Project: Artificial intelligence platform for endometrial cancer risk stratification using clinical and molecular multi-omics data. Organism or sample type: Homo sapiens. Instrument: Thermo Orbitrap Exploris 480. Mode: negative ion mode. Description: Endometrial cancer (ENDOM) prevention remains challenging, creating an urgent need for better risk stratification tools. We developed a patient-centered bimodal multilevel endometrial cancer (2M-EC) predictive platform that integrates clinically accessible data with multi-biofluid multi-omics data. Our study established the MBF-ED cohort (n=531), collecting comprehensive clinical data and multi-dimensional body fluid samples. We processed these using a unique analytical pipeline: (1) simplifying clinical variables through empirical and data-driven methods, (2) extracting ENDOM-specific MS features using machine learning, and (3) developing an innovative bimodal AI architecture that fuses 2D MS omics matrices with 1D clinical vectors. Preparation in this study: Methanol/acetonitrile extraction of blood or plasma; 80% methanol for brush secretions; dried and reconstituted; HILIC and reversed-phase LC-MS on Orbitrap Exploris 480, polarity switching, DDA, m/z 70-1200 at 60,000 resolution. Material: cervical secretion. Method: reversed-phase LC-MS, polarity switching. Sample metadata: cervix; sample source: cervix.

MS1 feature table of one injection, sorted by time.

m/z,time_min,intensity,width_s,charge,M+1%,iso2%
112.052,1.34,1.1e6,6,-,-,-
291.083,1.34,9.1e5,3,-,-,-
244.998,1.34,7.9e5,13,-,-,-
196.960,1.36,1.3e6,14,-,-,-
308.125,1.36,4.7e5,7,-,-,-
229.033,1.37,1.3e6,18,-,-,-
236.978,1.37,9.8e5,11,-,-,-
206.915,1.37,7.5e5,10,-,-,-
513.096,1.37,5.0e5,11,-,-,-
252.943,1.37,4.0e5,8,-,-,-
192.940,1.37,3.9e5,11,-,-,-
256.015,1.37,3.2e5,27,-,-,-
279.010,1.38,2.4e6,8,1,11,-
199.010,1.38,2.0e6,11,-,-,-
174.978,1.38,1.5e6,14,-,-,-
300.005,1.38,1.4e6,42,-,-,-
139.001,1.38,1.2e6,5,-,-,-
304.080,1.38,1.1e6,11,1,14,-
252.994,1.38,1.1e6,12,1,12,-
258.960,1.38,8.0e5,13,-,-,-
326.062,1.38,7.2e5,11,1,22,-
304.068,1.38,5.1e5,9,-,-,-
198.957,1.38,5.1e5,13,-,-,-
354.994,1.38,4.2e5,16,-,-,-
201.008,1.38,4.2e5,11,-,-,-
201.997,1.38,3.9e5,10,-,-,-
352.933,1.38,3.3e5,11,-,-,-
278.997,1.39,1.8e6,8,1,18,16
190.943,1.39,1.0e6,13,-,-,-
310.948,1.39,6.2e5,8,-,-,-
320.045,1.39,5.8e5,11,-,-,-
434.985,1.39,5.8e5,5,-,-,-
216.944,1.39,4.8e5,9,-,-,-
294.975,1.40,2.9e6,7,1,9,-
300.992,1.40,2.8e6,8,1,8,-
456.964,1.40,5.7e5,7,-,-,-
176.975,1.40,5.2e5,11,-,-,-
316.966,1.40,4.7e5,9,-,-,-
358.950,1.40,3.6e5,8,-,-,-
288.965,1.40,3.5e5,6,-,-,-
272.993,1.41,1.3e6,7,-,-,-
352.997,1.41,8.7e5,19,-,-,-
230.960,1.41,8.4e5,9,-,-,-
199.023,1.41,8.3e5,9,-,-,-
484.004,1.41,6.1e5,10,-,-,-
281.013,1.41,5.8e5,10,-,-,-
174.965,1.41,5.6e5,12,-,-,-
229.021,1.41,4.3e5,17,-,-,-
348.001,1.41,4.1e5,29,-,-,-
341.999,1.42,2.2e6,47,1,13,-
221.004,1.42,2.1e6,12,1,10,-
296.990,1.43,1.1e6,12,-,-,-
378.993,1.44,3.6e5,9,-,-,-
112.052,1.45,1.2e6,41,-,-,-
117.026,1.45,7.5e5,10,-,-,-
218.067,1.45,5.9e5,10,-,-,-
353.995,1.47,4.9e5,51,-,-,-
201.124,1.48,6.4e5,5,-,-,-
369.005,1.48,4.9e5,23,-,-,-
332.030,1.49,3.3e5,16,-,-,-
357.055,1.50,1.7e6,6,1,13,-
111.020,1.50,4.7e5,8,-,-,-
279.039,1.51,2.8e6,5,1,10,32
563.068,1.51,4.0e5,11,-,-,-
255.107,1.51,3.7e5,14,-,-,-
110.025,1.51,3.4e5,7,-,-,-
302.533,1.52,2.7e6,14,2,21,-
628.056,1.52,8.0e5,11,-,-,-
587.030,1.52,7.7e5,11,-,-,-
333.094,1.52,7.5e5,5,-,-,-
325.065,1.52,3.7e5,5,-,-,-
261.029,1.52,3.4e5,11,-,-,-
192.958,1.53,1.3e6,28,-,-,-
194.956,1.53,4.2e5,11,-,-,-
185.043,1.53,3.4e5,12,-,-,-
426.065,1.53,3.3e5,10,-,-,-
351.997,1.54,1.0e6,50,-,-,-
224.999,1.55,4.8e5,8,-,-,-
217.119,1.56,2.5e6,5,1,10,-
260.023,1.56,2.2e6,5,-,-,-
282.005,1.56,3.6e5,3,-,-,-
558.064,1.58,9.0e5,10,1,18,-
121.041,1.58,4.7e5,4,-,-,-
662.102,1.59,3.4e6,3,1,25,-
251.104,1.59,2.1e6,3,1,13,-
237.088,1.59,1.9e6,3,-,-,-
345.178,1.59,1.6e6,3,-,-,-
562.036,1.59,1.5e6,3,1,23,-
104.025,1.59,1.5e6,3,-,-,-
160.007,1.59,1.4e6,3,-,-,-
229.039,1.59,1.4e6,3,-,-,-
359.157,1.59,1.3e6,3,-,-,-
292.130,1.59,1.3e6,4,-,-,-
491.200,1.59,1.0e6,3,-,-,-
222.992,1.59,1.0e6,3,-,-,-
822.373,1.59,1.0e6,3,-,-,-
309.109,1.59,9.8e5,5,-,-,-
315.167,1.59,9.7e5,3,-,-,-
373.173,1.59,8.6e5,3,-,-,-
265.119,1.59,8.4e5,3,-,-,-
125.036,1.59,8.4e5,3,-,-,-
314.012,1.59,7.4e5,3,-,-,-
568.138,1.59,7.3e5,3,-,-,-
306.075,1.59,7.2e5,3,-,-,-
278.115,1.59,7.2e5,3,-,-,-
359.194,1.59,6.6e5,3,-,-,-
164.058,1.59,6.6e5,3,-,-,-
274.141,1.59,6.5e5,3,-,-,-
313.138,1.59,6.0e5,3,-,-,-
219.077,1.59,5.9e5,3,-,-,-
185.057,1.59,5.9e5,3,-,-,-
302.136,1.59,5.6e5,3,-,-,-
402.178,1.59,5.6e5,3,-,-,-
458.189,1.59,5.6e5,3,-,-,-
601.248,1.59,5.5e5,3,-,-,-
257.078,1.59,5.5e5,5,-,-,-
733.337,1.59,5.3e5,3,-,-,-
288.156,1.59,5.0e5,3,-,-,-
300.120,1.59,4.8e5,3,-,-,-
325.032,1.59,4.7e5,3,-,-,-
161.046,1.59,4.6e5,11,-,-,-
331.162,1.59,4.6e5,3,-,-,-
70.030,1.59,4.2e5,3,-,-,-
864.384,1.59,4.2e5,3,-,-,-
301.152,1.59,4.2e5,3,-,-,-
160.062,1.59,4.1e5,4,-,-,-
460.205,1.59,3.9e5,3,-,-,-
162.903,1.59,3.9e5,3,-,-,-
169.062,1.59,3.8e5,3,-,-,-
374.157,1.59,3.8e5,3,-,-,-
302.172,1.59,3.7e5,3,-,-,-
402.199,1.59,3.5e5,3,-,-,-
395.157,1.59,3.5e5,3,-,-,-
259.070,1.59,3.4e5,3,-,-,-
72.993,1.59,3.4e5,3,-,-,-
497.102,1.60,2.4e6,3,1,22,9
115.040,1.60,2.1e6,9,-,-,-
244.130,1.60,1.9e6,3,-,-,-
259.130,1.60,1.6e6,3,-,-,-
247.112,1.60,1.4e6,3,-,-,-
229.156,1.60,1.0e6,3,-,-,-
227.140,1.60,1.0e6,3,-,-,-
349.076,1.60,9.0e5,3,-,-,-
372.189,1.60,9.0e5,3,-,-,-
537.193,1.60,8.5e5,3,-,-,-
293.114,1.60,8.1e5,3,-,-,-
203.049,1.60,7.3e5,3,-,-,-
92.025,1.60,7.2e5,3,-,-,-
283.127,1.60,6.8e5,3,-,-,-
316.151,1.60,6.7e5,3,-,-,-
245.097,1.60,6.5e5,3,-,-,-
279.099,1.60,6.3e5,3,-,-,-
332.146,1.60,5.9e5,3,-,-,-
220.028,1.60,5.9e5,3,-,-,-
288.120,1.60,5.6e5,3,-,-,-
387.188,1.60,5.1e5,3,-,-,-
337.044,1.60,4.5e5,5,-,-,-
118.041,1.60,4.5e5,3,-,-,-
232.029,1.60,4.4e5,3,-,-,-
144.067,1.60,4.3e5,3,-,-,-
467.091,1.60,4.2e5,3,-,-,-
277.119,1.60,4.2e5,21,-,-,-
388.184,1.60,3.9e5,3,-,-,-
173.009,1.60,3.9e5,3,-,-,-
95.025,1.60,3.8e5,3,-,-,-
346.162,1.60,3.8e5,4,-,-,-
295.093,1.60,3.7e5,3,-,-,-
197.068,1.60,3.7e5,3,-,-,-
338.048,1.60,3.4e5,4,-,-,-
444.138,1.60,3.4e5,3,-,-,-
303.050,1.60,3.3e5,3,-,-,-
317.099,1.60,3.3e5,3,-,-,-
429.126,1.61,1.1e6,4,-,-,-
250.058,1.61,5.1e5,5,-,-,-
365.135,1.62,1.4e6,4,1,15,-
364.088,1.63,4.3e5,4,-,-,-
201.038,1.64,1.2e6,15,-,-,-
174.002,1.64,5.2e5,5,-,-,-
190.051,1.65,4.2e5,5,-,-,-
103.040,1.70,1.6e6,24,-,-,-
328.078,1.70,8.9e5,8,-,-,-
225.088,1.70,5.6e5,7,-,-,-
403.074,1.70,5.5e5,4,1,22,72
165.069,1.70,4.9e5,5,-,-,-
376.118,1.70,3.9e5,5,-,-,-
591.124,1.70,3.9e5,5,-,-,-
486.067,1.70,3.7e5,13,-,-,-
304.080,1.70,3.7e5,4,-,-,-
387.097,1.70,3.3e5,4,-,-,-
306.084,1.71,3.6e6,7,1,25,11
78.959,1.71,3.4e6,11,-,-,-
427.119,1.71,3.1e6,5,1,23,-
229.156,1.71,1.9e6,5,1,11,-
411.141,1.71,1.9e6,4,1,30,12
532.176,1.71,1.5e6,4,1,32,-
284.030,1.71,1.4e6,6,1,12,-
404.064,1.71,1.4e6,9,1,28,-
72.009,1.71,1.2e6,5,-,-,-
433.135,1.71,1.0e6,5,1,24,-
538.194,1.71,9.8e5,4,1,39,-
516.199,1.71,9.7e5,4,1,41,-
227.104,1.71,9.4e5,5,-,-,-
443.091,1.71,9.2e5,4,1,29,-
284.021,1.71,9.2e5,6,-,-,-
509.122,1.71,8.9e5,5,1,25,-
249.049,1.71,8.8e5,5,-,-,-
245.114,1.71,8.6e5,6,-,-,-
298.017,1.71,6.9e5,7,1,16,-
300.047,1.71,6.3e5,4,-,-,-
267.096,1.71,6.1e5,4,-,-,-
360.165,1.71,5.7e5,6,-,-,-
493.144,1.71,5.5e5,5,1,39,-
419.047,1.71,5.5e5,4,-,-,-
548.148,1.71,5.5e5,3,-,-,-
352.072,1.71,4.9e5,7,-,-,-
614.179,1.71,4.7e5,4,-,-,-
282.039,1.71,4.3e5,6,1,23,-
367.106,1.71,4.0e5,4,-,-,-
457.129,1.71,3.8e5,4,-,-,-
302.101,1.71,3.3e5,5,-,-,-
719.236,1.71,3.3e5,3,1,42,-
421.043,1.71,3.3e5,4,-,-,-
409.091,1.71,3.3e5,5,-,-,-
338.033,1.72,1.4e6,7,1,26,-
221.093,1.72,1.4e6,11,1,14,-
388.086,1.72,6.9e5,8,1,37,-
131.035,1.72,5.1e5,5,-,-,-
289.944,1.72,5.0e5,5,-,-,-
341.123,1.72,3.5e5,5,-,-,-
464.072,1.72,3.3e5,7,-,-,-
179.014,1.73,7.3e5,111,-,-,-
444.137,1.73,4.2e5,5,-,-,-
480.050,1.73,3.7e5,9,-,-,-
410.081,1.73,3.5e5,13,1,39,-
78.959,1.74,3.2e6,3,-,-,-
116.929,1.75,3.3e6,39,-,-,-
115.040,1.75,1.6e6,8,-,-,-
235.109,1.76,7.2e5,11,1,13,-
259.130,1.79,3.0e6,6,1,10,-
281.112,1.79,7.0e5,7,-,-,-
291.083,1.79,3.8e5,3,-,-,-
864.384,1.80,5.2e5,6,1,41,-
112.986,1.81,2.8e6,3,-,-,-
265.119,1.81,7.7e5,12,1,18,-
251.104,1.83,8.8e5,5,1,15,-
117.056,1.83,5.8e5,15,-,-,-
176.039,1.83,4.3e5,6,-,-,-
78.959,1.84,2.9e6,7,-,-,-
148.953,1.84,8.7e5,3,-,-,-
278.115,1.85,5.6e5,7,1,22,-
116.025,1.85,3.4e5,4,-,-,-
112.986,1.88,2.4e6,9,-,-,-
106.041,1.89,3.8e5,5,-,-,-
178.973,1.90,3.9e5,96,-,-,-
218.103,1.93,7.8e5,11,1,14,-
292.130,1.93,3.7e5,6,-,-,-
78.959,1.97,2.6e6,11,-,-,-
203.023,1.97,1.2e6,126,-,-,-
283.028,1.97,9.6e5,91,-,-,-
178.951,1.97,4.2e5,60,-,-,-
236.992,1.98,1.5e6,95,-,-,-
112.986,2.00,1.8e6,17,-,-,-
73.029,2.01,8.4e5,7,-,-,-
359.015,2.01,7.5e5,79,-,-,-
98.956,2.02,7.6e5,24,-,-,-
257.078,2.02,6.0e5,8,-,-,-
202.026,2.08,1.0e6,100,-,-,-
229.156,2.09,2.1e6,15,1,13,-
73.029,2.09,7.8e5,3,-,-,-
254.949,2.10,3.8e5,79,-,-,-
235.109,2.11,8.8e5,8,1,16,-
78.959,2.12,2.3e6,4,-,-,-
374.992,2.13,1.2e6,95,-,-,-
276.941,2.13,4.3e5,93,-,-,-
174.947,2.13,3.6e5,106,-,-,-
909.905,2.13,3.6e5,13,-,-,-
819.872,2.14,1.7e6,13,1,26,-
221.093,2.14,1.6e6,13,1,13,-
194.928,2.14,7.1e5,83,-,-,-
865.878,2.14,4.5e5,13,1,34,-
73.029,2.16,6.5e5,7,-,-,-
882.867,2.16,5.0e5,14,1,22,-
117.056,2.18,1.8e6,11,1,6,-
200.945,2.21,1.0e6,88,-,-,-
265.119,2.24,1.2e6,8,1,17,-
227.104,2.27,7.6e5,11,1,10,-
73.029,2.27,6.6e5,18,-,-,-
293.114,2.27,4.0e5,13,-,-,-
245.114,2.28,4.5e5,9,-,-,-
116.928,2.29,3.2e6,19,-,-,-
116.972,2.29,7.3e5,22,-,-,-
121.029,2.30,3.8e5,93,-,-,-
213.124,2.31,7.2e5,11,1,13,-
291.083,2.32,5.7e5,3,-,-,-
96.970,2.34,3.0e6,5,-,-,-
116.928,2.37,3.4e6,5,-,-,-
112.986,2.37,6.3e5,23,-,-,-
276.931,2.39,7.2e5,85,-,-,-
116.928,2.44,3.2e6,5,-,-,-
103.040,2.48,1.2e6,28,-,-,-
96.970,2.49,3.1e6,8,-,-,-
291.083,2.49,2.3e6,3,-,-,-
98.956,2.51,6.5e5,49,-,-,-
219.007,2.51,3.6e5,121,-,-,-
96.970,2.52,3.0e6,5,-,-,-
78.959,2.53,1.9e6,35,-,-,-
210.900,2.53,4.5e5,85,-,-,-
282.948,2.55,4.8e5,86,-,-,-
176.039,2.55,3.3e5,13,-,-,-
343.985,2.58,3.7e5,31,-,-,-
130.087,2.61,6.8e5,69,-,-,-
116.928,2.65,3.6e6,8,-,-,-
97.767,2.65,7.3e5,5,-,-,-
208.931,2.65,6.8e5,103,-,-,-
174.992,2.67,8.4e5,102,-,-,-
73.029,2.68,5.4e5,11,-,-,-
117.056,2.69,2.9e6,7,1,6,-
220.996,2.70,6.1e5,158,-,-,-
229.156,2.71,3.0e6,11,1,15,-
281.089,2.71,3.5e5,11,-,-,-
910.907,2.71,3.4e5,17,-,-,-
311.159,2.71,3.3e5,11,-,-,-
149.028,2.73,5.2e5,12,-,-,-
909.904,2.74,1.2e6,20,-,-,-
381.009,2.74,1.0e6,100,-,-,-
961.896,2.74,6.3e5,15,1,26,-
95.095,2.74,5.1e5,10,-,-,-
877.878,2.74,3.5e5,16,-,-,-
882.866,2.75,2.6e6,20,1,22,-
97.767,2.75,1.2e6,6,-,-,-
96.970,2.77,2.8e6,11,-,-,-
917.842,2.77,8.3e5,15,-,-,-
853.833,2.77,3.6e5,22,1,35,-
91.098,2.77,3.4e5,17,-,-,-
116.928,2.78,3.6e6,7,-,-,-
865.878,2.78,2.4e6,21,1,26,-
218.006,2.78,1.7e6,191,-,-,-
901.875,2.78,9.2e5,15,1,29,-
299.006,2.79,2.4e6,102,-,-,-
291.083,2.79,9.4e5,3,-,-,-
126.905,2.79,9.3e5,28,-,-,-
230.980,2.79,7.7e5,127,-,-,-
463.012,2.79,6.5e5,90,-,-,-
878.853,2.79,4.5e5,17,-,-,-
858.849,2.80,9.6e5,21,-,-,-
947.784,2.80,6.4e5,15,-,-,-
261.128,2.83,3.9e5,12,-,-,-
390.964,2.88,5.0e5,96,-,-,-
190.054,2.92,1.1e6,15,1,8,-
396.981,2.92,3.4e5,83,-,-,-
226.932,2.93,8.3e5,115,-,-,-
116.972,2.93,7.2e5,22,-,-,-
208.921,3.00,5.2e5,83,-,-,-
296.100,3.00,3.5e5,13,-,-,-
218.103,3.04,8.2e5,11,-,-,-
293.114,3.09,7.5e5,11,1,17,-
116.972,3.10,6.2e5,5,-,-,-
78.959,3.12,1.4e6,34,-,-,-
106.041,3.13,4.6e5,4,-,-,-
116.972,3.17,6.9e5,6,-,-,-
268.942,3.19,1.7e6,121,-,-,-
314.978,3.22,5.4e5,101,1,14,-
587.126,3.22,4.5e5,12,1,27,-
263.054,3.22,3.4e5,15,-,-,-
302.066,3.23,1.6e6,8,1,12,37
266.089,3.23,1.5e6,7,1,10,-
326.111,3.23,1.2e6,7,1,14,-
461.965,3.26,5.1e5,101,-,-,-
182.054,3.26,4.1e5,13,-,-,-
116.972,3.27,6.7e5,21,-,-,-
249.978,3.28,1.1e6,111,-,-,-
73.029,3.28,6.6e5,43,-,-,-
207.968,3.30,1.5e6,120,-,-,-
233.979,3.30,7.1e5,120,-,-,-
189.957,3.30,4.0e5,121,-,-,-
74.025,3.32,4.7e5,6,-,-,-
116.051,3.34,8.2e5,10,-,-,-
267.934,3.34,4.4e5,115,-,-,-
245.096,3.34,4.0e5,6,-,-,-
494.224,3.36,5.6e5,4,2,50,-
277.119,3.37,7.8e5,7,1,15,-
729.953,3.37,3.6e5,5,-,-,-
267.073,3.39,8.3e5,12,1,13,-
335.136,3.39,4.1e5,5,-,-,-
103.040,3.41,1.7e6,50,-,-,-
282.084,3.41,1.1e6,7,1,11,-
1020.950,3.42,8.5e5,3,2,105,-
540.054,3.42,6.5e5,7,-,-,-
75.009,3.42,4.2e5,265,-,-,-
346.162,3.42,3.8e5,5,-,-,-
283.068,3.42,3.5e5,7,-,-,-
227.104,3.43,8.4e5,7,1,8,-
664.117,3.43,3.9e5,11,-,-,-
978.426,3.43,3.5e5,4,1,59,-
442.254,3.44,6.3e5,3,-,-,-
855.849,3.46,2.2e6,6,1,24,36
96.970,3.46,1.8e6,4,-,-,-
158.082,3.46,9.7e5,6,-,-,-
360.178,3.46,8.4e5,5,-,-,-
204.080,3.46,6.8e5,4,-,-,-
